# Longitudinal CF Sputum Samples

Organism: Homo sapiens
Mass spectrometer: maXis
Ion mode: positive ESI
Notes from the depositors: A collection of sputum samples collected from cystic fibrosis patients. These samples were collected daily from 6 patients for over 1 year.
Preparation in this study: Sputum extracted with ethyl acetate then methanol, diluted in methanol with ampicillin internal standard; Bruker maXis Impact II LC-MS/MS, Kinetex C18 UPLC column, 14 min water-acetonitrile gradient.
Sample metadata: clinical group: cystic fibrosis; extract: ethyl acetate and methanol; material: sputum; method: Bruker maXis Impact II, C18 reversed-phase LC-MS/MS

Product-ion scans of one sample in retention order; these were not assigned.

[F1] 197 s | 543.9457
strong (>30%): 188.0687 205.0945 405.8706
medium (5-30%): 146.0564 159.0883 183.1471 189.0715 255.1072 272.1358 363.1815 367.1926 368.8594 396.8687 406.2027 415.2309 423.2097 438.2202 465.7575 479.7517 480.2473 530.2766 530.7776 543.9432
weak (<5%): 206.0983 358.6820 466.9170 486.7586 535.7625

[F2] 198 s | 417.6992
strong (>30%): 188.0699 255.1080
medium (5-30%): 84.0357 110.0649 115.0834 118.0605 130.0592 144.0775 146.0577 159.0886 181.0882 205.0945 229.1501 272.1337 299.1604 310.8335 314.3849 325.1979 327.1546 353.1974 367.2072 367.6920 372.1858 375.1582 395.2203 399.1894 405.8815 408.2335

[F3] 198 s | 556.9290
strong (>30%): 188.0679 544.2668
medium (5-30%): 115.0799 146.0538 159.0846 183.1468 201.1229 205.0964 256.1067 318.1784 345.1826 367.2013 368.1531 400.2053 405.8681 406.2008 415.2268 438.2149 466.9259 471.2294 479.7537 488.8877 490.9120 523.2946 530.2805 544.7773 550.9167 556.9302

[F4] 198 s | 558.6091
strong (>30%): 188.0692 205.0951 544.2730
medium (5-30%): 159.0882 183.1454 189.0696 206.0947 211.1370 215.1358 229.1188 255.1067 272.1369 363.1835 405.8671 406.2030 411.2047 415.2376 421.1997 479.7515 480.2479 481.2425 518.2471 518.5814 535.7562 544.7723 550.7901 556.5975 556.9306

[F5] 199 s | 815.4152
strong (>30%): 815.4167
weak (<5%): 199.1416 279.1353 365.6964 399.2253 426.2020 447.2427 455.1694 544.2105 544.6146 616.9171 633.5250 678.0913 685.7391 706.8685 741.6003 753.7016 758.4073 762.7621 765.2784 769.3306 769.4741 773.2668 778.0202 806.6489 807.4243 812.8053 813.7122

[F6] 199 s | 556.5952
strong (>30%): 188.0679 205.0942 544.2702 556.5892
medium (5-30%): 159.0925 183.1458 189.0701 211.1421 255.1059 272.1341 318.1735 367.1949 396.8728 405.8701 406.2049 411.2037 415.2358 438.2257 479.7534 481.2444 481.5875 530.2755 530.7691 536.7902 544.7763 551.9265 552.7815

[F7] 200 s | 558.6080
strong (>30%): 188.0683 205.0944 544.2763
medium (5-30%): 146.0554 159.0881 183.1447 189.0723 211.1395 255.1057 272.1323 363.1846 367.1936 368.8607 400.1961 405.8702 406.2065 415.2333 479.7500 481.2445 530.2756 544.7706 552.7893 558.6045
weak (<5%): 206.0981 318.1806 399.8595 535.7693 550.7920

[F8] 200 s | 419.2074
strong (>30%): 188.0684
medium (5-30%): 84.0382 110.0689 115.0817 146.0555 147.0683 159.0891 198.1189 205.0935 218.1345 226.1121 241.0815 255.1071 272.1369 283.1597 298.6718 299.1646 310.8390 353.1955 354.1983 355.1621 363.1820 367.1973 367.6953 405.8674 406.2085 411.2043 415.7160

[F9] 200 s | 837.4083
strong (>30%): 815.4100 815.9238 837.4151
medium (5-30%): 148.0718 183.1477 213.1211 396.8688 505.2336 514.2507 620.3158 702.4873 706.7432 708.0624 708.4891 716.3795 738.8834 739.1501 741.4875 744.3248 751.5089 753.4506 806.9111 816.4122 816.9099 825.3640 827.3800 830.7309 834.8169

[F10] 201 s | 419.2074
strong (>30%): 188.0677
medium (5-30%): 84.0392 110.0672 115.0823 132.0752 144.0783 146.0558 159.0875 170.0536 189.0720 198.1234 205.0962 226.1179 255.1049 272.1379 283.1640 311.1686 325.2010 344.6832 348.1713 353.1999 354.2011 355.1609 363.1776 367.1952 367.6942 405.8710 415.7186

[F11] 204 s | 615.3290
strong (>30%): 147.0733 234.1053
medium (5-30%): 84.0798 133.0551 153.0935 159.0892 173.1242 187.1054 188.0705 201.1183 203.1007 217.0791 229.1472 251.1021 284.1611 288.1562 326.2452 340.1838 387.1977 427.3066 444.8311 469.7823 482.2539 506.7552 515.2891 553.0173 610.3642 612.0394

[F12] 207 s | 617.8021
strong (>30%): 132.0770 159.0890 183.1440 184.1451 230.1104 235.0603 241.0970 243.1344 258.9176 263.1446 294.1662 371.1195 381.1819 389.3184 413.2646 428.1997 437.2153 500.3138 501.3257 515.7567 520.7270 540.2388 542.1000 548.2977 569.6105 596.8196 615.3420 617.7989

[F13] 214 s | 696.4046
strong (>30%): 696.4025
medium (5-30%): 84.0732 110.0672 144.0725 147.0548 163.0854 215.1443 226.1181 255.1426 270.0959 272.1724 273.1627 299.1067 301.1012 423.6898 472.3114 516.8625 534.7891 540.0020 561.8577 568.0145 575.6729 580.2358 583.3085 628.9861 650.7249 671.6797 677.2379

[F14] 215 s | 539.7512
strong (>30%): 159.0892 183.1442 188.0685 205.0947 235.1124 345.1630
medium (5-30%): 86.0915 110.0695 120.0767 130.0605 136.0717 146.0510 175.0878 189.0702 206.0966 211.1467 236.1072 258.1023 319.1400 361.1227 363.1756 368.8204 386.1669 415.2292 417.8896 423.7039 435.3025 485.7476

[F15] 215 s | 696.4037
strong (>30%): 696.4041
medium (5-30%): 86.0898 187.0668 212.1404 225.1193 240.1308 255.1440 258.1156 272.1740 410.4847 541.1423
weak (<5%): 106.0623 160.0355 175.1722 184.1608 219.1089 256.1489 261.2008 348.1156 398.2006 405.2534 531.2346 582.2635 608.7420 616.6255 623.3227 693.3011 694.3091

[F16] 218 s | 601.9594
strong (>30%): 286.1760 287.1776
medium (5-30%): 173.0882 173.1216 185.1261 205.0929 211.1400 212.1451 215.1363 263.1351 272.1680 283.1390 314.1982 343.7029 374.1642 382.2661 430.7411 444.2508 478.7318 487.2474 493.9290 508.7937 543.2969 556.3033 590.3203 599.3707 600.3267 600.3808

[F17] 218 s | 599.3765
strong (>30%): 183.1471 187.1417 215.1366 286.1762
medium (5-30%): 112.0873 129.1063 136.0718 145.0979 158.0773 171.1172 184.1485 188.0623 198.1273 211.1404 220.0957 227.1029 230.0797 244.0857 268.1699 271.1344 287.1852 288.1837 314.2030 328.6630 479.2741 533.1206 536.2215 594.2844

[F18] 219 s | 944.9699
strong (>30%): 238.0750 244.1387 465.0087 483.7141 571.0956 774.3851 774.8356 784.4168 786.5115 791.8672 799.1049 803.9551 842.2110 852.6691 873.4048 874.3508 883.7686 887.3972 890.0153 906.3625 908.4551 910.4218 927.5431 929.3055 936.4495 941.7325 942.8676 944.9699

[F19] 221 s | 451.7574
strong (>30%): 173.1249
medium (5-30%): 86.0906 118.0800 128.1025 174.1238 185.1100 201.1211 235.1120 237.1328 254.1601 259.1497 287.1592 293.1574 302.1694 312.1548 351.6958 373.2415 384.2021 401.2286 449.2421
weak (<5%): 110.0639 147.1048 185.0979 187.1169 195.1213 212.1334 324.6991 327.2016

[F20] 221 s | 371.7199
strong (>30%): 183.1463 187.1050 211.1417 310.2102 312.1569
medium (5-30%): 86.0904 106.0443 110.0656 126.0507 127.0814 135.1098 142.0830 164.9274 169.0957 173.0865 184.1488 185.0952 185.1664 188.1183 197.1210 212.1449 215.0988 216.1054 219.1307 253.9579 282.2216 313.1558 322.1409

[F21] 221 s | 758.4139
strong (>30%): 187.1033
medium (5-30%): 185.1602 188.1038 288.1548 393.2979 502.2623 557.2568 558.3042 561.0812 588.7988 589.7385 642.8329 650.9307 656.8441 665.3611 665.8665 666.3702 686.3355 690.1207 706.2877 711.0232 736.8373 742.4521 743.4239 747.9211 756.7167 758.4103
weak (<5%): 167.0294

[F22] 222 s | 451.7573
strong (>30%): 173.1252
medium (5-30%): 86.0906 128.1037 187.1157 201.1194 237.1336 245.1259 254.1588 302.1715 332.1682 351.7010 352.1999 384.2032 401.2284 402.2347 449.2331
weak (<5%): 185.0996 194.1255 195.1117 205.1172 242.1248 259.1486 284.1606 293.1612 342.6898 343.1688 373.2365 429.2195

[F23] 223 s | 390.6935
strong (>30%): 281.1357 324.1752 324.6805 333.1791 347.1738 390.6892
medium (5-30%): 103.0550 187.1046 188.1109 228.1295 231.1300 235.1306 244.1384 259.1254 268.1288 276.1660 282.1382 302.1817 315.1672 318.1741 333.6747 338.1673 338.6809 347.6761 373.1722 381.6859 382.2146 383.1968

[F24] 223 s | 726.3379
strong (>30%): 726.3321
medium (5-30%): 110.0716 129.0967 185.1650 187.1028 213.1578 240.1279 244.1216 294.1702 373.1729 412.1834 425.1799 459.1418 595.3826 609.6877 613.4003 645.3071 679.3056 690.3105 703.1590 707.0018 714.2619 717.3715 723.3618 724.0261 724.0692 724.3103 724.3541

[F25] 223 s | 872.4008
strong (>30%): 415.2539 502.2876 769.3325 797.8464
medium (5-30%): 231.1646 266.1466 312.1511 359.1144 416.2563 426.1912 503.2883 555.2369 665.2919 670.2639 741.3375 748.3083 760.3609 770.3296 771.3406 789.3344 798.3531 798.8615 806.8453 807.3510 844.3586 858.3691 863.8910 872.3986

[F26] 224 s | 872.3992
strong (>30%): 415.2551 502.2859 555.2379 769.3356
medium (5-30%): 185.0934 231.1691 284.1571 353.1784 371.1828 416.2597 426.1965 561.2126 670.2643 671.2697 742.3447 757.3257 760.3674 770.3419 771.3455 797.8439 798.3510 798.8508 806.8423 807.3355 807.8444 826.3536 863.8936 872.3945

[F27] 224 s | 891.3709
strong (>30%): 891.3641
medium (5-30%): 126.0534 188.0779 204.0867 292.1048 415.2550 451.7582 502.2756 502.3379 545.6622 670.2467 675.5341 680.1093 711.3670 738.3802 741.9683 769.3250 780.3825 808.8644 809.3212 863.0038 872.4113 872.9048 883.3867 883.8879 884.3583 884.8841 889.0028

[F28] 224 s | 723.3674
strong (>30%): 185.1620 213.1595 717.7051 723.3577
medium (5-30%): 86.0934 159.0688 186.1629 201.1220 272.1693 300.1926 369.1550 389.2339 497.2667 571.0044 602.2201 629.3199 640.6349 646.6380 652.3113 685.0187 690.0214 690.7108 710.8752 711.3632 717.0176 717.3608 718.0366 721.5525

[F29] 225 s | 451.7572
strong (>30%): 173.1251
medium (5-30%): 86.0903 174.1284 185.0989 201.1190 237.1322 254.1592 293.1596 302.1698 351.6987 352.1998 373.2346 384.2035 401.2290 449.2359
weak (<5%): 113.0642 118.0809 120.0760 128.1026 157.0949 195.1105 212.1362 255.1622 259.1556 279.1609 303.1691 342.6927 402.2310

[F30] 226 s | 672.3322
strong (>30%): 183.1459 211.1429 318.1833 415.2335
medium (5-30%): 129.0623 184.1492 187.1049 188.0673 203.0940 205.0969 206.0455 230.1090 240.0940 241.0767 243.1270 258.1030 263.1345 319.1779 337.1562 337.2713 355.1648 416.2385 450.2317 468.2414 531.2217 547.2896 652.8743 654.3153

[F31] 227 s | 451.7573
strong (>30%): 173.1251
medium (5-30%): 86.0913 174.1282 185.0946 201.1203 237.1320 254.1591 302.1695 351.6971 373.2350 384.2043 401.2304 449.2386
weak (<5%): 118.0822 120.0749 128.1029 195.1121 212.1366 255.1613 259.1530 279.1629 293.1610 343.1996 352.2008 374.2356 385.2015 402.2354 429.2238

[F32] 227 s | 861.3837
strong (>30%): 861.3864
weak (<5%): 144.0631 279.1344 431.2216 500.2588 512.6862 555.6172 634.1133 659.8173 688.4089 706.2024 711.3719 759.1219 776.7253 778.3113 781.8377 797.4250 812.9098 815.7283 829.2402 834.8571 842.4169 844.7665 856.8700 857.3754 857.4094 857.4572 858.3750

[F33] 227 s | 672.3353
strong (>30%): 183.1462 211.1415 258.1054 415.2346
medium (5-30%): 102.0495 120.0709 130.0594 147.0385 147.0733 159.0916 169.1348 188.0663 199.1733 205.0976 223.0711 227.1756 240.0958 252.1090 318.1803 320.1188 326.1747 337.1476 416.2322 417.2379 422.2442 440.2469 441.7060 468.2478

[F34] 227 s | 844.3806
strong (>30%): 844.3809
medium (5-30%): 115.0802 199.1145 203.1362 286.1821 343.9193 352.1194 356.2098 386.1911 415.2525 416.2355 430.1466 471.2659 555.2252 636.1113 689.9864 720.3549 748.1533 775.8422 779.3893 787.7942 811.3713 820.8854 822.4114 834.9650 839.1188 841.1396 841.8304

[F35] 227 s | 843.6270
strong (>30%): 843.6299
medium (5-30%): 160.0930 223.0968 415.2380 598.6495 730.3444 779.1679 788.9732 800.3953 813.3923 816.3735 838.8641 839.5184 841.0967 841.3967 841.4589
weak (<5%): 80.9432 244.1304 542.9182 626.3096 701.2847 736.3237 743.9771 775.5992 781.3983 804.3079 813.7170 837.1565

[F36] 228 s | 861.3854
strong (>30%): 861.3864
weak (<5%): 126.0529 274.0839 543.6526 668.5065 809.3405 813.3787 823.2740 836.2932 836.6202 838.8666 839.6376 841.1462 842.0753 843.1306 843.3713 843.6330 844.3511 844.4042 846.3901 849.3710 852.0455 852.6057 853.3320 854.4340 857.4023 857.6383 859.3501

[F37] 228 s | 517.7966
strong (>30%): 120.0751 173.1259 201.0842 201.1203
medium (5-30%): 86.0900 102.0509 110.0637 129.0988 131.0691 159.0789 185.1218 202.0897 205.0950 228.1716 231.1460 242.1447 334.1346 370.2470 389.2322 394.7469 404.2263 422.2413 469.3150 471.3221 473.2641 481.3094 485.2836 499.3264

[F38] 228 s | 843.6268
strong (>30%): 843.6255
weak (<5%): 227.1651 229.1498 237.1182 344.2163 356.2620 415.2382 426.1917 458.2499 459.0781 519.3320 572.2115 578.2306 590.8683 677.7942 691.9661 733.3388 796.8054 802.4733 809.3266 813.0856 822.1694 825.0892 828.3480 838.7642 839.9617 841.0840 841.6104

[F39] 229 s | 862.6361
strong (>30%): 860.8854 861.1354
medium (5-30%): 843.1041 852.8774 853.6667 854.1021 856.8714 859.6593 859.8389 859.9973 860.1629 860.4344
weak (<5%): 215.1355 302.1968 333.1529 642.5820 693.1913 708.8589 742.4048 743.2733 794.4511 802.0165 807.6918 827.6578 847.6457 851.8584 853.3700 859.4322

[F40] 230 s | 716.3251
strong (>30%): 183.1480 211.1408 284.0856 381.1414 382.1446 415.2328
medium (5-30%): 110.0254 120.0777 129.0975 136.0722 175.0927 188.0641 212.1452 239.0630 242.1661 266.0811 302.0960 318.1754 353.1423 365.1175 416.2452 428.7617 494.2185 578.1907 675.2937 675.6842 682.5256 710.8320

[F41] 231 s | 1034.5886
strong (>30%): 1034.5896
medium (5-30%): 325.2271 499.3178 816.4944 824.3386
weak (<5%): 175.0285 205.0977 229.1715 244.1269 454.1690 612.3671 612.4101 613.4078 614.4106 825.1108 860.5445 909.1355 915.0885 923.3756 968.9116 985.9070 994.1599 995.8479 999.7136 1018.4978 1020.4057 1021.1151 1032.4320

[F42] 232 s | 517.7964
strong (>30%): 120.0765 173.1256 201.0834 201.1214
medium (5-30%): 84.0382 84.0747 102.0508 121.0798 129.0991 174.1292 177.0995 202.0862 205.0952 219.0969 228.1676 249.1203 277.1166 300.1926 313.2235 334.1422 341.2185 361.2194 370.2429 389.2162 394.7504 469.3114 481.3106 499.3233

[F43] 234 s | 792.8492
strong (>30%): 229.1531
medium (5-30%): 230.1596 541.2203 559.2423 699.2709 787.3629
weak (<5%): 136.0716 189.0564 198.0914 386.7229 460.1679 468.9163 502.2159 572.2947 577.5689 584.2218 601.7271 658.3065 678.7139 691.5402 701.2454 709.3084 712.6123 716.6271 717.3200 738.2809 790.3364 792.8583

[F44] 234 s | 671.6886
strong (>30%): 263.1386
medium (5-30%): 86.0892 116.0642 136.0834 166.0831 173.1242 212.1327 217.1250 264.1436 279.1243 295.1710 323.1719 509.2625 513.7518 516.6235 546.9933 582.3860 585.2968 586.3132 596.3013 605.5641 606.3702 631.8521 635.4221 669.0763 669.8966

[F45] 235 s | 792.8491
strong (>30%): 229.1522
medium (5-30%): 229.1085 460.1701 559.2361 584.2056 699.2377 700.2441 773.3497 787.3752 788.3888 791.0703
weak (<5%): 127.0872 230.2114 233.1110 279.1665 349.1439 431.1790 437.1429 531.2326 605.5709 635.3402 651.7809 703.2794 709.6978 711.7942 772.2956 774.3299 781.3512

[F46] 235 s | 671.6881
strong (>30%): 263.1357
medium (5-30%): 136.0697 201.1235 227.0944 245.1203 258.1107 264.1372 265.1432 295.1766 406.2022 453.2301 453.3555 473.2517 495.2746 529.9198 544.0598 549.2556 557.3152 584.3801 585.3004 611.7947 620.0217 626.3193 651.5980 653.3092 666.1011 669.1060 669.7290

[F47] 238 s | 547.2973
strong (>30%): 201.1196
medium (5-30%): 84.0435 86.0914 115.0342 116.0661 120.0760 129.1036 159.0903 195.0831 216.1089 229.1175 235.1276 242.1838 248.1338 280.1653 318.1764 347.1751 376.1932 395.1109 408.6865 413.2490 433.7540 435.1192 457.9534 487.7198 493.5548 505.1021 510.8752

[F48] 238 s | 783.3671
strong (>30%): 183.1457 211.1434 369.1423 370.1498 415.2308 466.1882 551.2749 579.2764
medium (5-30%): 116.0695 136.0703 184.1481 205.0912 212.1417 309.6975 311.2128 318.1783 323.1763 371.1353 416.2343 425.2439 449.1631 467.1890 468.2013 495.2893 534.7623 697.1096 729.3945 773.0918

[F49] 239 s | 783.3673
strong (>30%): 183.1460 211.1412 369.1393 415.2327 466.1941
medium (5-30%): 101.0649 188.0673 205.0936 212.1416 241.0817 242.0779 258.1083 318.1818 370.1407 416.2336 438.2008 468.1886 551.2810 552.2838 579.2792 580.2846
weak (<5%): 159.0903 215.1117 351.1239 397.2251 421.1753 467.2162 581.2971

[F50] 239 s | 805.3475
strong (>30%): 805.3494
medium (5-30%): 144.0609 201.1186 229.1540 258.1782 286.1760 318.1797 381.7274 429.0471 449.2308 471.2786 538.7655 564.3145 590.3412 601.1515 619.2667 621.4481 638.9291 640.9213 653.2397 672.2340 703.3182 801.6107
weak (<5%): 212.1505 395.1976 499.2963 556.1401 720.3230

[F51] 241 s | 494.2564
strong (>30%): 110.0673 197.0988 225.0972 268.1641 372.1659 424.7061
medium (5-30%): 86.0909 90.0513 111.0673 136.0699 155.0802 190.0615 198.1031 203.1346 208.0704 226.0987 235.1125 240.1734 249.1218 318.1508 381.1876 381.6830 390.1840 410.7099 411.2099 425.2121 478.2513 492.2415
